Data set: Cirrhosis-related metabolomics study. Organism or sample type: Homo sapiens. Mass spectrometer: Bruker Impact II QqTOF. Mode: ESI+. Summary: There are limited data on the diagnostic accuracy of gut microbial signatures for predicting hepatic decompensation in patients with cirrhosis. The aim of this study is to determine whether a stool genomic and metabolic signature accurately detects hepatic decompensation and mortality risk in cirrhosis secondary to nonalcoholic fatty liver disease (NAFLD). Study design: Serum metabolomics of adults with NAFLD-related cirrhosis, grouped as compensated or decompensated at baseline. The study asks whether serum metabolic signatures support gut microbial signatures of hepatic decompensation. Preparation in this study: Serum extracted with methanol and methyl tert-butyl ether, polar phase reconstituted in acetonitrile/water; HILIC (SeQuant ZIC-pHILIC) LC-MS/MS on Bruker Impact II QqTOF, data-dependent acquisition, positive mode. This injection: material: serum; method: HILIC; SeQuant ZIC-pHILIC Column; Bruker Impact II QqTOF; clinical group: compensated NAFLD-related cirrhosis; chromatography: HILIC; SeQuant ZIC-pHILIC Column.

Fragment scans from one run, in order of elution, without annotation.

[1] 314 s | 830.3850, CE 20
m/z  I
87.0844  302
89.0633  999
101.0635  236
103.0788  578
117.0948  244
133.0903  957
145.1264  219
147.1059  583
159.1412  215
177.1175  370
191.1329  293
496.3460  518
522.3644  384
524.3773  561

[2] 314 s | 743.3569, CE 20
m/z  I
87.0471  191
87.0832  208
89.0630  999
101.0634  245
101.0991  221
103.0790  577
129.0949  150
133.0905  737
145.1265  193
147.1058  312
159.1426  194
177.1167  270
191.1342  208
205.1487  205

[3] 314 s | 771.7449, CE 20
m/z  I
73.0679  139
87.0476  162
87.0840  134
89.0631  999
101.0633  198
101.1003  203
103.0791  400
133.0900  606
147.1066  329
161.1228  129
177.1184  187
191.1322  265
205.1478  153
583.2673  201

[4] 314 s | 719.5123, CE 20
m/z  I
73.0310  146
73.0672  119
87.0482  119
87.0832  138
89.0629  999
101.1002  117
103.0784  330
131.1111  115
133.0907  489
147.1061  274
177.1174  244
191.1327  137
205.1484  104
235.1588  100

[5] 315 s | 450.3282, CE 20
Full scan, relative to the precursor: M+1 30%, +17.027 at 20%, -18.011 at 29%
m/z  I
76.0423  47
155.0148  88
158.0861  37
321.2642  49
337.2803  98
339.2746  109
414.3072  999
415.3111  253
416.3155  35
417.2479  86
419.2627  37
432.3176  289
433.3201  81
450.3301  91

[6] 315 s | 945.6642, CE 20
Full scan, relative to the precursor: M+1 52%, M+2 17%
m/z  I
494.3315  22
496.3478  999
497.3516  279
498.3533  38
945.6691  30

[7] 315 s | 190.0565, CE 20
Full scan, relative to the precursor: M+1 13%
m/z  I
67.0571  183
69.0360  134
71.0521  300
91.0574  204
93.0728  289
95.0887  999
109.1043  212
119.0894  176
137.0999  446
144.0481  312
155.1104  162
162.0591  539
190.0553  169

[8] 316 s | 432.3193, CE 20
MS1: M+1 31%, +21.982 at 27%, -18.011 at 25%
m/z  I
119.0893  919
135.0846  385
243.1394  406
337.2809  271
414.3083  999
415.2164  368
415.3120  447

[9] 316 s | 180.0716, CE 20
m/z  I
105.0371  999
106.0405  95

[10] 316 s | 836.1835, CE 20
m/z  I
87.0475  215
87.0834  254
89.0627  999
103.0783  529
115.1166  240
117.0956  247
133.0902  792
145.1265  200
147.1062  440
177.1177  205
191.1324  297
205.1503  222
496.3482  186
522.3701  239

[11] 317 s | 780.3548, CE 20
m/z  I
87.0471  172
87.0832  155
89.0630  999
101.0635  160
101.0998  130
103.0788  336
129.0950  134
131.1113  132
133.0902  694
147.1049  360
177.1168  303
184.0776  447
191.1336  253
496.3478  305

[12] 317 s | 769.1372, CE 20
m/z  I
87.0466  161
87.0838  122
89.0632  999
101.0636  153
101.0999  128
103.0790  410
117.0948  124
133.0903  561
147.1060  337
177.1169  198
191.1327  172
205.1482  126
319.1353  141
583.2608  122

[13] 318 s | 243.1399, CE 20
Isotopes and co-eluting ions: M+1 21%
m/z  I
69.0727  154
84.0477  999
86.0998  749
129.0697  233
130.0540  698
132.1064  431
197.1345  263

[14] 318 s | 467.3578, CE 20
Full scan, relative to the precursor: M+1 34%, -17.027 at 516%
m/z  I
76.0423  47
104.1102  57
158.0857  43
175.1528  50
184.0782  101
339.2755  102
340.2773  40
414.3069  999
415.3112  312
416.3153  47
432.3189  540
433.3222  160
450.3283  318
451.3297  51

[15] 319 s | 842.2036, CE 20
m/z  I
87.0470  198
87.0843  233
89.0628  999
103.0787  846
133.0901  772
147.1057  493
159.1438  205
177.1176  250
191.1332  338
205.1492  175
496.3493  238
522.3652  340
524.3792  456
525.3851  193

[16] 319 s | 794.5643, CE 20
m/z  I
87.0837  70
89.0629  449
101.0985  60
103.0788  195
117.0945  56
129.0945  66
131.1098  53
133.0907  208
147.1057  164
177.1171  111
191.1327  119
205.1495  56
496.3459  999
497.3490  240

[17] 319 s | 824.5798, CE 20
m/z  I
87.0839  242
89.0626  999
101.0633  208
101.0989  216
103.0792  486
129.0950  219
133.0901  763
147.1063  414
177.1161  327
191.1331  320
522.3641  470
523.3629  217
524.3765  864
525.3797  246

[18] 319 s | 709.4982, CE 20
m/z  I
85.0676  149
87.0467  223
87.0842  169
89.0628  999
101.0636  159
103.0789  670
117.0949  190
133.0893  970
145.1255  163
147.1065  476
177.1167  311
191.1319  283
235.1589  148
301.1253  377

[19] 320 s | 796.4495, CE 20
m/z  I
87.0472  67
87.0835  92
89.0629  282
101.0633  105
101.0989  72
103.0793  160
133.0903  277
147.1066  137
177.1180  91
184.0792  71
191.1345  92
496.3463  999
497.3500  259
780.5638  63

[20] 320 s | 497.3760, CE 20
m/z  I
86.0998  32
104.1105  624
105.1140  31
125.0038  14
184.0784  999
185.0818  56
258.1162  20
313.2809  17
478.3370  47
479.3419  15

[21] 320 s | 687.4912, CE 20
m/z  I
87.0477  142
87.0840  166
89.0631  999
101.0634  123
103.0791  467
131.1107  125
133.0903  657
147.1063  317
161.1207  128
177.1169  383
191.1335  199
235.1579  126
414.3078  249
450.3275  137

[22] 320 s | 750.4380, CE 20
m/z  I
87.0472  94
87.0836  110
89.0629  539
103.0789  292
117.0946  90
133.0900  406
145.1265  107
147.1060  307
177.1162  196
191.1328  158
301.1239  999
302.1272  154
748.5347  152
750.4399  103

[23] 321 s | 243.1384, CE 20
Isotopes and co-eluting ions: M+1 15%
m/z  I
69.0722  139
83.0632  68
84.0476  999
86.0997  823
101.0739  77
114.0954  85
129.0696  227
130.0542  661
132.1058  582
147.0811  156
197.1327  234
243.1385  75

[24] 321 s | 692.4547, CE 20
m/z  I
89.0630  775
103.0786  322
133.0905  578
147.1053  194
177.1165  164
191.1327  183
243.1395  368
414.3065  999
415.3091  268
432.3181  585
433.3226  164
450.3260  732
451.3318  162
692.4554  292

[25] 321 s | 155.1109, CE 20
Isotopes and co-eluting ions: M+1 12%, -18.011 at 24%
m/z  I
98.0631  882
153.0694  999

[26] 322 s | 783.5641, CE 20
m/z  I
87.0833  225
89.0628  867
101.0635  199
103.0789  434
117.0962  158
131.1114  145
133.0900  684
145.1266  175
147.1057  446
159.1430  155
177.1176  226
184.0789  999
191.1343  240
205.1473  143

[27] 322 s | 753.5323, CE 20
m/z  I
87.0473  160
87.0839  153
89.0627  999
101.0631  164
101.0995  178
103.0790  606
117.0948  174
133.0905  647
147.1060  386
177.1163  294
191.1329  188
205.1483  153
301.1240  636
302.1273  323

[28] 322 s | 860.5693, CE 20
m/z  I
87.0470  237
87.0834  217
89.0633  999
101.0640  239
103.0791  465
131.1117  253
133.0903  687
147.1061  486
191.1319  261
414.3079  739
432.3178  761
450.3269  599
451.3276  228
860.5767  408

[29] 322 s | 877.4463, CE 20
m/z  I
87.0834  372
89.0632  999
101.0633  306
101.1008  228
103.0792  748
117.0942  282
131.1102  247
133.0909  782
145.1269  221
147.1058  559
177.1169  280
191.1329  270
450.3282  519
496.3474  254

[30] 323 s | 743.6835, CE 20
m/z  I
73.0312  123
87.0468  152
87.0840  196
89.0627  999
101.0637  210
103.0790  567
117.0934  154
131.1108  148
133.0900  797
145.1263  137
147.1060  357
159.1428  130
177.1164  278
191.1327  265

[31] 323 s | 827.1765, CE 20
m/z  I
87.0837  233
89.0629  999
103.0788  561
133.0905  743
147.1061  408
177.1169  327
191.1332  288
205.1490  188
496.3467  260
524.3799  626
525.3829  252
583.2632  585
584.2708  230
824.5794  209

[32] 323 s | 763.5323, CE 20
m/z  I
87.0474  192
87.0836  135
89.0626  999
101.0633  156
101.0998  141
103.0794  404
129.0952  149
133.0904  608
147.1059  224
177.1170  282
184.0785  229
191.1326  191
760.5930  195
761.6000  193

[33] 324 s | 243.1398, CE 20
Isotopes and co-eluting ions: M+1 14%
m/z  I
69.0732  136
83.0634  58
84.0475  999
86.0999  834
87.1032  45
101.0744  61
114.0957  118
129.0704  189
130.0540  769
131.0583  63
132.1064  614
147.0809  195
197.1341  232
243.1394  91

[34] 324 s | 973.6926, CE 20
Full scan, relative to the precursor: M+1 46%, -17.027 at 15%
m/z  I
89.0632  32
133.0892  16
450.3322  14
496.3504  43
497.3529  18
520.3491  41
521.3473  34
522.3642  558
523.3668  183
524.3798  999
525.3831  299
526.3878  45
971.6750  19
973.6981  31

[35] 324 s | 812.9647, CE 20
m/z  I
73.0317  88
87.0474  88
87.0835  90
89.0630  417
101.0985  97
103.0788  219
133.0902  348
147.1057  220
177.1175  108
184.0787  172
191.1328  163
496.3481  999
497.3502  253
810.6155  269

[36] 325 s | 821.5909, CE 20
m/z  I
73.0313  209
89.0629  999
103.0791  506
129.0956  195
131.1114  172
133.0900  668
145.1272  175
147.1068  368
177.1173  292
191.1322  191
496.3433  171
522.3635  359
524.3768  563
583.2641  358

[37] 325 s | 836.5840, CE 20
m/z  I
87.0465  195
87.0834  207
89.0628  999
101.0994  215
103.0786  595
117.0950  202
129.0949  207
131.1100  210
133.0899  807
147.1066  651
177.1166  292
191.1326  321
522.3617  352
836.5847  263

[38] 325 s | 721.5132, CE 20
m/z  I
85.0683  142
87.0471  142
87.0830  211
89.0629  999
101.0631  125
101.1002  172
103.0787  602
133.0899  783
145.1266  149
147.1062  376
161.1219  128
177.1172  278
191.1320  304
205.1488  156

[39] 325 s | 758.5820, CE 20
m/z  I
87.0475  136
87.0832  159
89.0629  850
101.0631  146
103.0785  382
117.0946  131
133.0903  624
147.1065  358
159.1420  133
177.1171  235
184.0778  869
191.1331  230
301.1244  235
758.5777  999

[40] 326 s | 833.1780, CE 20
m/z  I
73.0316  217
87.0465  190
87.0833  261
89.0629  999
101.0633  252
101.0990  168
103.0791  598
117.0957  151
133.0901  878
147.1066  504
177.1177  279
191.1313  270
496.3484  182
830.5918  166

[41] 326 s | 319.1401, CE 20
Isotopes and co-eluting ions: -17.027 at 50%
m/z  I
226.0797  206
240.0948  198
241.1032  846
255.1179  662
256.1024  607
283.1141  962
284.1155  188
301.1238  999
302.1085  908

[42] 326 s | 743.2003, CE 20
m/z  I
87.0840  191
89.0631  999
101.0631  151
101.0999  151
103.0788  613
117.0947  129
129.0950  136
131.1105  140
133.0901  829
145.1265  136
147.1056  419
159.1423  135
177.1165  324
191.1331  197

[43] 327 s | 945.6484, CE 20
m/z  I
133.0900  14
494.3325  23
496.3480  999
497.3520  301
498.3526  48
499.3575  10

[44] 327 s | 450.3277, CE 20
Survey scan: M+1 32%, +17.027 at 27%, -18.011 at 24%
m/z  I
76.0423  69
155.0146  32
158.0860  56
161.1369  33
201.1693  42
321.2638  61
337.2809  71
339.2744  119
414.3076  999
415.3111  315
416.3146  53
432.3179  256
433.3208  76
450.3291  64

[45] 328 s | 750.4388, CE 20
m/z  I
73.0678  88
87.0476  96
87.0840  108
89.0631  540
101.0638  84
103.0793  288
133.0905  519
147.1057  266
161.1214  84
177.1175  145
191.1334  187
301.1247  999
302.1270  181
750.4423  149

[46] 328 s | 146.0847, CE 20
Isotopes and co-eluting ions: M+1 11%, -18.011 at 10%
m/z  I
84.0841  999
146.0861  521

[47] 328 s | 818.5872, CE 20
m/z  I
87.0839  230
89.0625  999
101.0632  210
101.0991  247
103.0779  438
117.0946  183
133.0899  809
147.1052  407
177.1169  356
191.1323  284
496.3476  424
497.3486  325
522.3691  200
818.5790  271

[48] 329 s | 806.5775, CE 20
m/z  I
87.0840  185
89.0632  999
101.0634  210
103.0789  436
115.1153  162
117.0952  200
133.0901  726
145.1277  161
147.1066  425
177.1173  251
184.0786  477
191.1330  284
496.3502  166
806.5781  706

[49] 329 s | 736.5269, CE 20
m/z  I
87.0470  243
87.0833  176
89.0629  999
101.0994  176
103.0791  521
117.0943  175
129.0947  149
133.0899  802
145.1274  142
147.1062  434
177.1166  302
191.1322  329
301.1261  292
496.3455  278

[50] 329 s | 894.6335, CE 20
m/z  I
87.0828  162
89.0627  750
101.0635  143
103.0788  283
129.0953  150
133.0902  494
145.1260  140
147.1070  378
191.1321  178
414.3086  342
432.3166  453
450.3264  999
891.6260  170
894.6323  200

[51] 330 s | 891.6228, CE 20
m/z  I
87.0473  222
87.0837  306
89.0629  910
103.0789  560
131.1106  269
133.0900  999
145.1264  265
147.1061  519
159.1430  255
177.1172  483
191.1337  413
496.3453  357
889.0245  264
891.6261  324

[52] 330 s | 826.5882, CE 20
m/z  I
87.0838  249
89.0629  999
103.0787  513
117.0949  208
133.0904  669
145.1263  215
147.1063  503
177.1176  333
184.0781  247
191.1328  354
496.3489  224
524.3810  822
583.2631  332
824.5812  345

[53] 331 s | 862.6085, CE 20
m/z  I
87.0835  338
89.0627  999
101.0987  263
103.0788  670
129.0953  255
133.0904  949
145.1263  284
147.1062  577
177.1166  302
191.1327  270
414.3081  369
432.3197  400
450.3290  306
860.5845  318

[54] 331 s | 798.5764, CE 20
m/z  I
87.0840  89
89.0630  537
103.0786  279
133.0900  497
147.1058  277
177.1167  163
184.0775  203
191.1324  145
496.3484  999
497.3503  239
780.5652  200
781.5706  109
782.5822  92
798.5735  198

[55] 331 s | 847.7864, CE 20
m/z  I
87.0837  349
89.0630  988
101.0628  236
101.0989  214
103.0784  649
115.1152  326
117.0942  278
131.1100  218
133.0903  999
145.1264  282
147.1060  661
159.1418  221
177.1170  417
191.1325  249

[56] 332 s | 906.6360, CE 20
m/z  I
87.0832  76
89.0627  174
103.0788  95
133.0889  165
147.1050  91
177.1171  63
191.1335  60
414.3071  48
432.3149  56
496.3458  999
497.3497  266
498.3538  55
903.6391  57
906.6404  53

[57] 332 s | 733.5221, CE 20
m/z  I
87.0473  155
89.0629  999
101.0633  171
101.0996  142
103.0789  416
117.0948  153
129.0950  166
133.0899  846
145.1263  138
147.1061  353
177.1174  252
184.0783  240
191.1333  232
733.5188  163

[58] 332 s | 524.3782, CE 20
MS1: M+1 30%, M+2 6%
m/z  I
86.0997  26
104.1105  487
105.1141  27
184.0782  999
185.0815  55
258.1152  11
504.3529  14
506.3685  36
522.3638  306
524.3789  710

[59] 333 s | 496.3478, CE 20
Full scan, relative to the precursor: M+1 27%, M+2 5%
m/z  I
86.0996  30
104.1104  499
105.1139  26
125.0034  11
184.0779  999
185.0813  50
258.1150  13
313.2789  15
478.3368  46
479.3396  11
494.3318  11
496.3474  797

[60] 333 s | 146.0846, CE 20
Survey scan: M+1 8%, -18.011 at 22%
m/z  I
69.0366  47
84.0839  178
86.0632  999
87.0472  72
87.0665  52
100.0787  46
104.0749  23
128.0737  26
146.0857  100

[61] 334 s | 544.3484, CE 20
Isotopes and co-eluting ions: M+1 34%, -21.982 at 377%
m/z  I
86.1002  23
104.1106  490
105.1137  30
125.0039  13
184.0784  720
185.0809  33
186.0835  8
258.1156  12
526.3386  44
527.3419  13
528.3571  16
542.3314  15
544.3485  999

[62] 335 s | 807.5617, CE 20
m/z  I
87.0467  253
87.0840  181
89.0629  999
101.0632  260
103.0789  557
117.0950  241
129.0956  153
133.0904  981
147.1058  371
177.1172  302
184.0786  510
191.1331  254
205.1502  173
496.3459  240

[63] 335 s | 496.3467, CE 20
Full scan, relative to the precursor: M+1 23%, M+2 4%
m/z  I
86.0994  22
104.1104  433
105.1139  21
184.0780  999
185.0811  50
258.1157  15
313.2797  13
478.3367  41
479.3389  10
496.3471  637

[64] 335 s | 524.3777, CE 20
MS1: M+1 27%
m/z  I
86.0996  24
104.1105  542
105.1138  31
125.0041  10
184.0781  999
185.0813  52
258.1146  16
504.3529  20
506.3685  36
522.3640  327
524.3792  685

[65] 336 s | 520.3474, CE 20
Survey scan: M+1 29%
m/z  I
86.0998  21
104.1105  535
105.1140  16
184.0782  999
185.0817  30
258.1164  17
504.3528  26
506.3681  23
520.3478  120

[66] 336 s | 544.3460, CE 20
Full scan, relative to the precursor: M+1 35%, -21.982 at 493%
m/z  I
86.0996  31
104.1105  639
105.1140  28
125.0035  8
184.0783  769
185.0816  49
186.0833  9
258.1158  17
526.3396  41
527.3418  14
528.3547  14
542.3317  18
544.3484  999

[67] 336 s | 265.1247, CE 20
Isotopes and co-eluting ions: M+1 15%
m/z  I
83.0638  49
84.0478  377
91.0577  417
92.0610  39
101.0747  52
102.0600  20
129.0703  125
130.0542  999
131.0581  66
136.0795  128
147.0810  138
265.1249  24

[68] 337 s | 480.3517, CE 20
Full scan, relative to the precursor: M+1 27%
m/z  I
86.0996  102
104.1106  999
105.1140  47
125.0027  41
166.0664  13
181.0309  43
184.0781  416
185.0831  21
240.1051  34
299.2660  13
412.2878  13
464.3199  22
478.3367  28
480.3520  924

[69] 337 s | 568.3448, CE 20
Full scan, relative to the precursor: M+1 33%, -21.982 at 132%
m/z  I
104.1108  479
105.1136  27
184.0785  523
185.0809  43
550.3424  40
552.3499  24
568.3478  999

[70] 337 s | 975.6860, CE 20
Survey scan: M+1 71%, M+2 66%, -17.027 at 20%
m/z  I
480.3523  88
482.3315  69
482.3658  90
496.3490  316
497.3500  85
522.3619  68
524.3785  134
525.3804  48
973.6712  52
975.6901  999

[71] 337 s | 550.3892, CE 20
m/z  I
104.1105  684
184.0784  712
185.0823  65
496.3478  326
547.3671  123
548.3788  832
550.3953  999

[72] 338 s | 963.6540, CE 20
m/z  I
89.0634  23
468.3168  69
496.3473  999
497.3501  311
498.3546  58
524.3796  99
525.3772  43
961.6581  91
963.6522  812

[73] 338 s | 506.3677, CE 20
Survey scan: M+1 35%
m/z  I
86.0997  54
104.1107  999
105.1137  32
125.0036  25
184.0781  447
258.1163  15
327.2980  12
492.3528  34
506.3692  146

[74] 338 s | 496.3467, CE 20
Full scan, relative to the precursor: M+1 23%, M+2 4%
m/z  I
86.0996  30
104.1105  626
105.1138  31
125.0040  12
184.0781  999
185.0816  66
186.0822  11
258.1158  21
313.2796  19
478.3367  55
479.3401  15
494.3314  15
496.3471  658

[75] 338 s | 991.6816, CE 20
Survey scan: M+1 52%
m/z  I
104.1109  9
184.0791  10
496.3482  112
497.3511  26
498.3545  5
524.3795  8
599.4509  11
989.6693  44
991.6847  999

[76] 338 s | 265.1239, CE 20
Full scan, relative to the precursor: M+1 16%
m/z  I
83.0635  40
84.0474  311
85.0500  15
91.0574  325
92.0611  21
101.0745  49
102.0583  22
129.0697  111
130.0538  999
131.0569  59
136.0797  116
147.0809  120
248.0976  12
265.1226  18

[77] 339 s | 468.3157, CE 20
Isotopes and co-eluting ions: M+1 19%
m/z  I
86.0994  43
104.1106  544
105.1137  32
184.0781  647
185.0812  45
285.2489  24
337.2606  21
412.2909  60
413.2959  29
414.3056  24
430.3003  31
450.3064  47
466.3334  41
468.3161  999

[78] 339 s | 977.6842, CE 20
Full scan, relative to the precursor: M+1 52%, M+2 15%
m/z  I
480.3543  48
482.3338  44
482.3690  62
496.3479  999
497.3515  275
498.3517  52
510.3605  45
522.3636  137
523.3658  37
524.3819  125
525.3850  40
544.3516  41
975.6934  459
977.6840  865

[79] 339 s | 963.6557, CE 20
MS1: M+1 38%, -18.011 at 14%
m/z  I
104.1098  11
468.3144  33
496.3480  999
497.3521  302
498.3546  60
499.3524  11
522.3654  14
524.3784  89
525.3847  40
526.3889  11
961.6576  91
963.6536  360

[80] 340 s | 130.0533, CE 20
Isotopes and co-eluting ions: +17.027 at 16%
m/z  I
73.0672  999
84.0479  963

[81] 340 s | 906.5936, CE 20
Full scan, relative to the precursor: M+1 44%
m/z  I
468.3159  12
494.3326  23
496.3480  999
497.3515  284
498.3530  49
499.3591  10

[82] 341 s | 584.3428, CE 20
m/z  I
104.1106  644
184.0789  510
341.3145  173
357.2853  135
524.3781  180
566.3325  999
567.3395  355
568.3510  386
569.3556  92
584.3448  709

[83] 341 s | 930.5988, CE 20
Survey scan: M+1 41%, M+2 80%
m/z  I
468.3176  15
494.3324  26
496.3475  999
497.3511  270
498.3528  34
520.3474  27
522.3627  98
523.3660  29
524.3782  125
525.3840  17

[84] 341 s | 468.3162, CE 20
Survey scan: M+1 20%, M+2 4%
m/z  I
86.0997  30
104.1107  542
105.1141  27
184.0783  550
185.0821  42
337.2587  41
412.2927  142
413.2940  46
430.3023  72
431.3057  28
448.3137  46
450.3085  52
466.3349  94
468.3161  999

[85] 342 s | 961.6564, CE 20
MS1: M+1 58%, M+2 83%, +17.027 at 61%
m/z  I
468.3161  16
494.3364  26
496.3484  999
497.3517  284
498.3545  58
499.3519  12
510.3654  11
522.3643  77
523.3671  30
524.3788  229
525.3810  84
526.3834  14
961.6614  72

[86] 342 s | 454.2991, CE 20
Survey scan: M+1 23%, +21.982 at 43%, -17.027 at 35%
m/z  I
98.9883  230
155.0147  809
173.0259  192
263.2426  216
313.2801  999
314.2826  194
337.2802  632
338.2837  170
339.2957  676
340.2991  179
417.2475  312
419.2622  599
420.2657  195
454.2997  531

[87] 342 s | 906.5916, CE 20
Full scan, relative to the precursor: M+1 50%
m/z  I
494.3338  15
496.3479  999
497.3505  279
498.3549  52

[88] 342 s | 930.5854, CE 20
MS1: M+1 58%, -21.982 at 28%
m/z  I
468.3166  11
494.3314  21
496.3474  999
497.3510  279
498.3520  41
520.3489  26
522.3641  107
523.3648  24
524.3787  134
525.3810  22

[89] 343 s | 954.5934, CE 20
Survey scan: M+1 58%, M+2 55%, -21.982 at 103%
m/z  I
104.1107  14
494.3324  27
496.3475  999
497.3497  293
498.3535  56
499.3594  11
520.3472  54
521.3549  14
522.3644  180
523.3668  42
524.3784  147
525.3824  18
544.3492  26

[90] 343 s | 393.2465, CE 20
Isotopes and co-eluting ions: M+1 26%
m/z  I
71.0882  231
85.1040  131
95.0883  184
98.9881  175
155.0154  999
239.2429  177
393.2482  309

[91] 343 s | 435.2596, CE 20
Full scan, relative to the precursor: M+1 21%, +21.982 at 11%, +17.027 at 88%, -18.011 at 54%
m/z  I
81.0722  213
95.0887  191
98.9880  357
155.0151  999
173.0268  191
263.2436  359
265.2594  173
266.2903  441
337.2794  606
338.2885  212
339.2969  664
340.2991  188
417.2463  283
419.2627  443
